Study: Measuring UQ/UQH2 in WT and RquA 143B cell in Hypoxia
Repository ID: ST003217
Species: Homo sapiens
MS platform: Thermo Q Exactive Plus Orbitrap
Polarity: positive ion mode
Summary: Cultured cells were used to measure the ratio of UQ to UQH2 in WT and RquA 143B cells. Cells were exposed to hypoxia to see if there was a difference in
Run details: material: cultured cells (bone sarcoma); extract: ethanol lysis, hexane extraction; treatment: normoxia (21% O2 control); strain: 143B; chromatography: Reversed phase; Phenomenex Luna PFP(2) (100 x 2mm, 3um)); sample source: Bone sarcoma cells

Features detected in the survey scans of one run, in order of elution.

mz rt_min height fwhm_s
829.673 4.48 8.5e4 2
694.571 4.48 6.7e4 3
601.524 4.48 6.5e4 4
760.304 4.48 5.8e4 1
920.688 4.48 5.6e4 1
788.908 4.48 4.6e4 1
654.643 4.48 3.7e4 1
603.628 4.48 3.3e4 2
728.514 4.49 1.4e5 1
705.486 4.49 1.4e5 1
646.628 4.49 1.1e5 2
892.687 4.49 1.1e5 6
878.703 4.49 8.6e4 4
854.689 4.49 7.6e4 2
971.711 4.49 5.2e4 1
659.649 4.49 3.7e4 1
888.647 4.49 6.7e4 3
607.560 4.49 6.4e4 1
860.705 4.49 1.6e5 5
669.544 4.49 1.2e5 4
861.669 4.49 6.9e4 4
614.482 4.49 6.4e4 2
697.549 4.49 5.8e4 1
977.753 4.49 5.5e4 2
693.664 4.49 4.9e4 3
627.630 4.49 4.1e4 2
618.503 4.49 3.7e4 2
976.766 4.49 1.5e5 3
832.925 4.49 1.0e5 1
867.657 4.49 9.1e4 5
886.638 4.49 6.5e4 1
902.623 4.49 6.4e4 2
928.701 4.49 4.8e4 1
832.992 4.49 1.3e5 5
677.494 4.49 9.8e4 6
895.704 4.49 8.1e4 2
638.616 4.49 7.8e4 4
929.669 4.49 7.5e4 2
671.555 4.49 6.6e4 2
960.739 4.49 5.5e4 1
645.624 4.50 9.2e4 1
647.633 4.50 7.2e4 1
885.633 4.50 7.0e4 1
876.665 4.50 6.9e4 5
617.632 4.50 6.8e4 3
889.664 4.50 6.0e4 3
729.597 4.50 5.7e4 2
715.653 4.50 4.8e4 2
764.631 4.50 1.5e5 4
726.556 4.50 9.0e4 2
890.664 4.50 7.7e4 2
662.643 4.50 5.4e4 1
652.553 4.50 4.5e4 2
728.531 4.50 1.6e5 1
831.699 4.50 1.5e5 2
998.730 4.50 1.2e5 3
970.716 4.50 6.1e4 1
625.531 4.50 5.2e4 3
656.480 4.50 3.4e4 2
714.636 4.50 1.6e5 2
728.512 4.50 1.6e5 2
600.613 4.50 1.6e5 2
603.539 4.50 1.5e5 3
983.697 4.50 1.0e5 1
679.490 4.50 6.6e4 0
870.660 4.50 6.5e4 2
894.694 4.50 6.2e4 3
697.568 4.50 6.1e4 2
635.650 4.50 5.6e4 2
934.650 4.50 4.6e4 1
680.598 4.50 3.3e4 1
743.578 4.50 1.1e5 6
867.664 4.50 7.9e4 2
609.512 4.50 5.6e4 1
637.628 4.50 3.5e4 2
635.541 4.51 1.2e5 3
621.522 4.51 1.1e5 1
683.525 4.51 9.2e4 2
717.543 4.51 8.6e4 2
854.704 4.51 8.6e4 2
653.546 4.51 7.2e4 3
640.491 4.51 1.1e5 1
653.441 4.51 1.1e5 1
692.656 4.51 9.9e4 2
675.544 4.51 9.0e4 2
973.737 4.51 7.8e4 1
625.422 4.51 5.5e4 1
644.513 4.51 4.9e4 2
608.512 4.51 1.2e5 2
711.545 4.51 1.1e5 5
702.612 4.51 9.4e4 1
702.599 4.51 1.0e5 2
695.562 4.51 9.5e4 2
677.496 4.51 7.0e4 2
625.432 4.51 6.0e4 1
620.532 4.51 5.9e4 2
674.518 4.51 4.8e4 1
650.452 4.51 3.8e4 2
670.547 4.51 5.6e4 3
673.503 4.52 1.2e5 1
946.732 4.52 4.4e4 1
696.574 4.52 3.9e4 1
874.649 4.52 3.5e4 1
855.735 4.52 3.5e4 1
618.617 4.52 1.6e5 2
647.629 4.52 1.3e5 2
655.571 4.52 5.6e4 2
678.491 4.52 5.5e4 2
649.447 4.52 4.2e4 1
668.536 4.52 3.4e4 1
620.615 4.52 3.2e4 2
678.479 4.52 5.5e4 1
898.750 4.52 5.1e4 1
879.727 4.52 4.2e4 1
760.303 4.52 3.2e4 1
643.522 4.52 1.4e5 2
655.470 4.52 8.8e4 2
683.510 4.52 4.8e4 1
870.681 4.52 4.5e4 1
670.541 4.52 4.3e4 1
651.543 4.52 4.0e4 3
605.526 4.52 3.9e4 3
610.425 4.52 3.7e4 2
730.565 4.52 6.3e4 1
605.606 4.52 6.1e4 2
645.521 4.52 5.4e4 1
831.689 4.52 3.5e4 1
712.586 4.53 5.8e4 1
674.609 4.53 4.1e4 1
604.522 4.53 6.8e4 1
811.597 4.53 1.6e5 5
617.648 4.53 6.9e4 1
726.559 4.53 3.6e4 1
640.642 4.54 1.5e5 3
611.605 4.54 1.5e5 4
609.589 4.54 1.0e5 3
679.439 4.54 9.1e4 2
625.441 4.54 8.6e4 2
642.653 4.54 8.5e4 3
724.501 4.54 6.9e4 1
607.620 4.54 3.6e4 3
973.744 4.54 3.1e4 4
701.427 4.54 8.1e4 2
785.682 4.54 6.7e4 3
696.468 4.54 6.4e4 2
933.511 4.54 4.2e4 2
623.387 4.54 5.9e4 2
621.406 4.54 3.3e4 2
640.563 4.54 1.5e5 3
661.438 4.54 6.1e4 2
729.514 4.54 3.2e4 1
619.600 4.55 9.2e4 2
609.505 4.55 5.1e4 2
751.552 4.55 3.7e4 1
641.647 4.55 6.6e4 3
727.588 4.55 3.9e4 2
636.634 4.55 3.0e4 1
765.540 4.55 7.3e4 2
939.838 4.55 3.7e4 1
961.800 4.55 5.8e4 3
764.524 4.56 1.6e5 2
638.628 4.56 7.2e4 8
620.607 4.56 6.9e4 3
780.687 4.56 5.0e4 2
635.662 4.56 4.1e4 3
960.770 4.56 3.7e4 3
669.441 4.56 9.9e4 2
672.613 4.56 3.9e4 2
675.545 4.57 3.6e4 2
815.670 4.57 1.3e5 1
668.564 4.57 4.3e4 2
635.524 4.57 3.6e4 2
656.633 4.57 3.0e4 1
662.594 4.57 8.7e4 2
849.660 4.57 8.3e4 2
725.570 4.57 6.4e4 3
652.607 4.57 6.3e4 2
826.693 4.57 6.3e4 4
863.660 4.57 6.0e4 2
750.628 4.57 5.8e4 2
751.571 4.57 4.2e4 2
841.699 4.57 3.0e4 1
791.626 4.58 6.8e4 2
670.620 4.58 6.8e4 2
877.672 4.58 5.5e4 6
601.602 4.58 5.0e4 1
687.597 4.58 4.7e4 1
805.584 4.58 4.5e4 3
777.545 4.58 4.0e4 3
660.663 4.58 3.6e4 4
678.494 4.58 3.0e4 2
622.504 4.58 1.2e5 2
801.652 4.58 8.0e4 3
840.708 4.58 7.8e4 2
610.529 4.58 6.9e4 1
649.522 4.58 6.7e4 2
605.459 4.58 6.2e4 2
694.564 4.58 4.4e4 2
714.498 4.58 3.5e4 1
624.611 4.58 6.3e4 3
